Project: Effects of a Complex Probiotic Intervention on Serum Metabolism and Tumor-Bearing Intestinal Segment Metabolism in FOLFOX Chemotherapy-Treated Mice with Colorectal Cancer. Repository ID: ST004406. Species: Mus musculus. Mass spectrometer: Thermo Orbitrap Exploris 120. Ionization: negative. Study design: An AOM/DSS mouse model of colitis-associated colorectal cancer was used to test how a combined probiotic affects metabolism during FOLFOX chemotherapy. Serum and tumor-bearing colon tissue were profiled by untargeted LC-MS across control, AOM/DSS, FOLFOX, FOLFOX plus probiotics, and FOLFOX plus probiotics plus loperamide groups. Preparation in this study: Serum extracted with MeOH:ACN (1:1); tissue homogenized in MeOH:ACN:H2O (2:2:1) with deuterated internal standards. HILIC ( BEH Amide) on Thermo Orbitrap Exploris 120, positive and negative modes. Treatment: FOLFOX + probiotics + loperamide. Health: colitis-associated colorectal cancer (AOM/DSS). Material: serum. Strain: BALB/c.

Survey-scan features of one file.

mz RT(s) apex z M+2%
397.114 166 4.5e5 - -
259.012 166 2.7e5 - -
276.076 166 1.6e5 - -
278.980 166 1.5e5 - -
337.093 166 1.4e5 - -
396.118 166 1.3e5 - -
461.126 166 1.1e5 - -
299.967 166 8.1e4 - -
545.040 166 7.0e4 - -
227.128 166 5.6e4 - -
409.033 166 5.3e4 - -
342.994 166 4.9e4 - -
349.050 166 3.9e4 - -
567.031 166 3.5e4 - -
181.071 166 2.0e6 1 2
217.047 166 9.2e5 - -
235.081 166 7.6e5 1 -
229.118 166 7.0e5 - -
219.044 166 2.9e5 - -
340.020 166 2.4e5 - -
259.129 166 2.3e5 - -
144.066 166 1.9e5 - -
339.091 166 1.5e5 - -
133.050 166 1.1e5 - -
572.124 166 9.8e4 - -
433.112 166 7.8e4 - -
437.997 166 6.5e4 - -
280.008 166 6.3e4 - -
126.904 166 4.8e4 - -
201.025 167 8.3e5 - -
179.020 167 8.1e5 - -
142.050 167 3.0e5 - -
129.030 167 2.3e5 - -
264.034 167 2.0e5 - -
322.113 167 1.7e5 - -
422.023 167 1.4e5 - -
226.057 167 1.3e5 - -
469.055 167 1.1e5 - -
127.026 167 8.7e4 - -
296.097 167 8.5e4 - -
102.019 167 6.9e4 - -
310.150 168 1.4e6 1 -
243.098 168 7.7e5 - -
96.020 168 6.4e5 - -
183.028 168 6.3e5 - -
130.050 168 4.1e5 - -
117.019 168 3.8e5 - -
99.008 168 2.9e5 - -
283.097 168 2.6e5 - -
283.029 168 2.4e5 - -
156.052 168 2.3e5 - -
179.064 168 1.7e5 - -
122.975 168 1.4e5 - -
383.145 168 1.3e5 - -
174.992 168 1.2e5 - -
208.028 168 1.1e5 - -
313.169 168 1.0e5 - -
112.015 168 1.0e5 - -
192.029 168 9.6e4 - -
282.082 168 8.1e4 - -
299.097 168 7.7e4 - -
267.072 168 6.5e4 - -
316.060 168 6.0e4 - -
314.979 168 4.8e4 - -
136.862 168 4.0e4 - -
344.134 168 1.5e6 1 -
359.118 168 1.2e6 1 -
546.171 168 1.2e6 - -
278.087 168 1.1e6 1 -
95.013 168 6.9e5 1 -
281.087 168 5.9e5 1 -
309.093 168 4.9e5 1 -
285.070 168 4.5e5 2 -
87.020 168 4.2e5 - -
193.035 168 3.5e5 - -
172.061 168 3.4e5 - -
191.019 168 3.0e5 - -
82.029 168 2.7e5 - -
155.045 168 2.7e5 - -
299.005 168 2.6e5 - -
292.085 168 2.6e5 - -
179.045 168 2.5e5 - -
179.065 168 2.4e5 - -
225.061 168 2.1e5 - -
268.067 168 2.0e5 - -
147.029 168 1.9e5 - -
325.160 168 1.9e5 - -
283.067 168 1.8e5 - -
253.055 168 1.7e5 - -
285.100 168 1.7e5 - -
86.024 168 1.7e5 - -
381.007 168 1.6e5 - -
196.061 168 1.3e5 - -
236.104 168 1.3e5 - -
163.006 168 1.2e5 - -
163.024 168 1.1e5 - -
362.094 168 1.0e5 - -
264.071 168 1.0e5 - -
243.048 168 1.0e5 - -
459.295 168 9.6e4 - -
